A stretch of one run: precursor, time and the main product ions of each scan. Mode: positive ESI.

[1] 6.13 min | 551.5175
strong (>30%): 551.520 296.263
medium (5-30%): 258.823 329.069 487.266 184.886 423.763 519.487 203.056 282.280 265.101 549.320 549.378 119.084 548.625 251.126 511.303 256.819 360.735 164.905 426.020 416.772 548.435 323.154 549.192 409.003

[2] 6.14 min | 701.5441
strong (>30%): 701.550
medium (5-30%): 372.102 559.517 80.945 560.535 172.008 198.997 373.118 159.896 208.904 356.072 647.579 570.745 372.820 369.874 584.359 699.880 361.787 257.967 683.540 185.065 364.903 516.631 561.541 315.178 333.204 535.368 603.410 179.174 251.969 330.811 284.809 420.071 477.008 645.026 699.732

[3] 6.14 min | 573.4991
strong (>30%): 573.494
medium (5-30%): 571.454 295.169 347.173 446.778 555.167 362.793 571.863 284.817 570.415 550.971 418.185 497.386 198.861 488.442 571.282 433.369 286.954 410.041 416.239 377.261 401.990 119.081 430.729
weak (<5%): 107.961 233.888 546.267

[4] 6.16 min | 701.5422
strong (>30%): 701.546
medium (5-30%): 333.198 559.505 198.863 683.531 371.106 447.129 335.216 431.075 216.918 199.093 372.092 355.076 699.507 430.089 474.964 518.073 435.817 601.443 286.991 446.111 516.215 659.051 216.214 520.096 535.441 199.026 239.094 585.543 682.353 685.518 356.077 365.791 486.777 699.418 334.214

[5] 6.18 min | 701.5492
strong (>30%): 701.550
medium (5-30%): 80.949 196.861 315.193 301.865 699.524 179.067 167.061 371.091 184.883 684.534 258.828 278.806 548.403 97.091 267.001 220.858 243.214 333.198 340.973 560.496 445.113 601.527 663.283 699.443 655.997 221.119 375.097 537.843 663.594 372.107 523.725 661.047 668.172 206.893 307.297

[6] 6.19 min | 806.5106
strong (>30%): 184.071 749.509
medium (5-30%): 806.499 604.544 146.981 625.523 804.607 603.542 324.788 626.528 610.002 495.218 551.243 124.998 156.040
weak (<5%): 297.149 185.076 438.995 295.006 123.041 662.943 522.171 159.978 161.131 464.931 140.069 216.099 538.042 627.510 473.658 596.663 608.912 80.049 384.104 484.678 559.494

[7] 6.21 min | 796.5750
strong (>30%): 184.073
medium (5-30%): 185.071 794.607 196.862 333.810 675.221 395.850 141.126 668.952 523.357 444.795 457.840 562.934 218.985 782.513 184.002 751.906 379.844 491.872 779.739 402.732 303.915 336.832 464.349 578.230 711.188 450.799 463.375 400.723 474.990 505.607 529.338 333.114 635.397 641.677 696.496

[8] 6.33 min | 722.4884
strong (>30%): 685.438 663.451
medium (5-30%): 686.436 664.452 551.319 607.387 495.259 703.442 719.574 439.204 383.130 608.374 306.882 389.334 720.463 272.940 550.582 702.686 571.126 206.886
weak (<5%): 496.275 307.114 719.508 263.800 385.224 595.502 685.345 540.960 555.992 685.636 690.243 437.189 497.164 253.021 262.029 300.820

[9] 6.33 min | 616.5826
strong (>30%): 616.588
medium (5-30%): 351.963 329.954 292.921 343.767 257.865 488.704 248.987 190.900 613.374 475.997 252.931 309.953 107.959 614.431 232.919 218.040 477.989 608.982 229.918 225.994 430.854 308.856 434.136 475.969 558.040 228.913 241.935 187.871 271.001 390.755 235.136 305.166 413.972 405.284 559.522

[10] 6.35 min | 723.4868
strong (>30%): 685.438 686.440
medium (5-30%): 663.458 687.439 607.388 495.265 664.455
weak (<5%): 685.342 551.335 608.385 177.125 703.487 237.146 119.085 440.207 452.900 196.861 422.777 497.271 721.515 353.824 386.760 184.072 358.769 385.892 384.192 686.782

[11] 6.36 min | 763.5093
strong (>30%): 101.071 184.071 760.579
medium (5-30%): 761.585 707.498 647.548 374.953 648.551 540.272 102.071 436.761 445.943 637.865 313.968 431.141 333.008 676.966 742.972 184.884 192.083 747.982 225.059 607.818 246.848 404.826 197.079 355.246 400.838 439.204 543.907 595.441
weak (<5%): 438.869 503.129 316.776 647.732 285.843

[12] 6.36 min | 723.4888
strong (>30%): 685.437 686.439
medium (5-30%): 663.456 664.463 607.390 551.329 495.267 552.339
weak (<5%): 608.404 687.445 685.515 383.139 665.460 496.283 475.891 439.196 263.892

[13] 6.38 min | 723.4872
strong (>30%): 685.435 686.439
medium (5-30%): 663.452 607.386 495.257 551.321 687.442
weak (<5%): 664.460 496.270 439.209

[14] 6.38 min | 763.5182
strong (>30%): 184.072 101.070 760.584 761.592 647.559
medium (5-30%): 196.866 400.731 185.076 743.940 649.574 180.072 163.072 455.330 216.924 503.697 621.532 190.898 201.053 665.339 645.553 599.028 702.540 371.076 707.528 271.005 664.449 761.485 430.665 513.791 520.028 556.906 579.538 611.279 650.565 265.107 600.834

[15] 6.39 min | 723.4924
strong (>30%): 685.437 686.438
medium (5-30%): 663.453 607.393 551.329 664.457 495.266
weak (<5%): 687.436 552.328 665.446 553.344 608.393 439.204 685.346

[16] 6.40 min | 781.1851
strong (>30%): 184.072 781.186
medium (5-30%): 446.117 356.071 124.086 372.100 663.449 122.096 116.108 185.078 373.094 765.372 268.996 355.056 447.124 357.061 759.030 723.481 558.884 98.984 402.787 165.925 493.726 677.468 720.498 746.327 296.055 156.878 223.063 416.714 445.927 779.428
weak (<5%): 270.779 343.013 723.566 761.064

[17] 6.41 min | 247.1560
strong (>30%): 124.086
medium (5-30%): 189.112 125.087 206.136 232.096 165.109
weak (<5%): 205.979 165.957 117.954 80.946 158.981

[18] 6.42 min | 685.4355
strong (>30%): 685.435
weak (<5%): 685.232 684.769

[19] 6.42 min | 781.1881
strong (>30%): 781.187 184.072
medium (5-30%): 357.069 372.099 371.101 355.072
weak (<5%): 223.063 300.060 356.070 429.085 299.080 495.270 503.106 284.055 282.050 359.024 298.082 373.094 361.024 446.108 225.071 227.130 360.036 504.097 342.019 147.069 288.913 90.118 447.126 520.144 442.936 302.820 599.501 285.018 167.056 185.056

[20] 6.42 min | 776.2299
strong (>30%): 371.100 355.069 429.086 372.104 223.060
medium (5-30%): 299.056 774.600 297.078 356.069 184.073 446.117 357.068 359.027 373.094 266.995 285.003 445.128 505.105 374.095 776.240 281.054 224.066 432.081 268.996 519.138 341.015 430.086 167.053 361.032 149.052 774.646 300.062 360.029 354.859 343.023 406.342

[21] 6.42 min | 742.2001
strong (>30%): 299.059 184.074 281.048 359.025
medium (5-30%): 300.060 430.089 357.067 283.048 429.095 685.426 285.005 301.062 360.027 282.055 341.018 225.038 355.072 504.337 299.031 239.095 326.959 246.844 416.025 504.106 503.095 687.452 167.057 431.086 358.062 386.077 415.058 373.087 686.435 437.197 295.893 152.993

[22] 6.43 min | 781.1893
strong (>30%): 781.190
medium (5-30%): 184.072 355.068 372.098 371.101 356.070 357.067
weak (<5%): 297.078 373.093 431.082 429.089 223.064 447.136 287.009 447.114 779.201 341.021 285.016 448.122 358.058 430.083 301.062 300.062 167.054 446.123 359.007 387.271 342.019 539.350 744.190 93.053 281.051 282.049 299.064 359.036 225.043

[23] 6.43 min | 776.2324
strong (>30%): 371.100 355.066 184.072 372.105 299.063
medium (5-30%): 297.086 357.067 281.048 429.088 373.090 445.123 356.070 503.111 505.104 223.065 149.044 774.598 342.016 266.995 359.029 298.087 167.054 446.125 504.113 776.232 225.044 430.087 431.073 300.059 431.100 283.051 224.064 360.028 551.452 743.217 184.890

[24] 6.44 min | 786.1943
strong (>30%): 184.072 783.186
medium (5-30%): 782.188 784.183 185.075
weak (<5%): 124.088 786.185 551.321

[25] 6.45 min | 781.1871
strong (>30%): 781.188 184.072
medium (5-30%): 373.098 371.107 223.064 297.086 355.069 124.084
weak (<5%): 357.078 663.448 356.069 224.064 372.093 359.029 267.998 360.031 449.121 447.126 519.134 445.083 504.103 375.098 519.773 285.010 343.027 506.105 430.073 116.068 374.100 432.083 448.120 299.066 166.064 281.282 225.058 361.033

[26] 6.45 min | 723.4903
strong (>30%): 685.436
medium (5-30%): 663.455 686.440 607.392 664.458 551.325 687.447 495.260
weak (<5%): 608.392 439.199 685.355 665.467 552.334 496.263 721.467 551.377 721.514

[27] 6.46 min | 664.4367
strong (>30%): 551.329 607.389 495.267 496.268 608.396 552.323
medium (5-30%): 661.360 189.046 439.201 607.546 167.926 231.052 432.711 449.078 190.915 490.796 610.501 151.082 338.053 446.721 450.813 171.907 333.243 206.893 541.044 661.427 327.146 378.719 437.183 551.265 609.380 620.974 80.949 327.071 602.949 300.832

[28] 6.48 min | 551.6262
strong (>30%): 551.628
medium (5-30%): 549.329 297.827 177.029 297.298 242.850 319.982 197.961 296.348 312.285 463.955 381.268 364.975 282.952 411.961 534.385 314.762 333.783 450.956 433.326 449.790 512.993 550.108 137.092 344.760 488.740 512.848
weak (<5%): 381.931 507.128 481.256 158.963 331.103 382.295 385.200 412.016 543.438

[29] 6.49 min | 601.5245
strong (>30%): 601.525
medium (5-30%): 253.111 305.135 206.884 328.767 373.229 377.134 326.773 390.965 482.688 419.755 499.251 316.772 321.166 368.917 197.008 242.870 386.762 545.112 559.999 273.960 370.726 372.740 383.197 557.522 190.895 255.930 316.837 520.663 573.033 256.826 286.807 548.339 558.505
weak (<5%): 556.963

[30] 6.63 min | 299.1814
strong (>30%): 299.184
medium (5-30%): 189.870 241.069 182.898 236.117 141.997 85.092 282.044 82.944 283.168 263.155 182.035 284.180
weak (<5%): 183.965

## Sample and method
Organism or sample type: Homo sapiens
Instrument: maXis
Project: DrugMetabolism
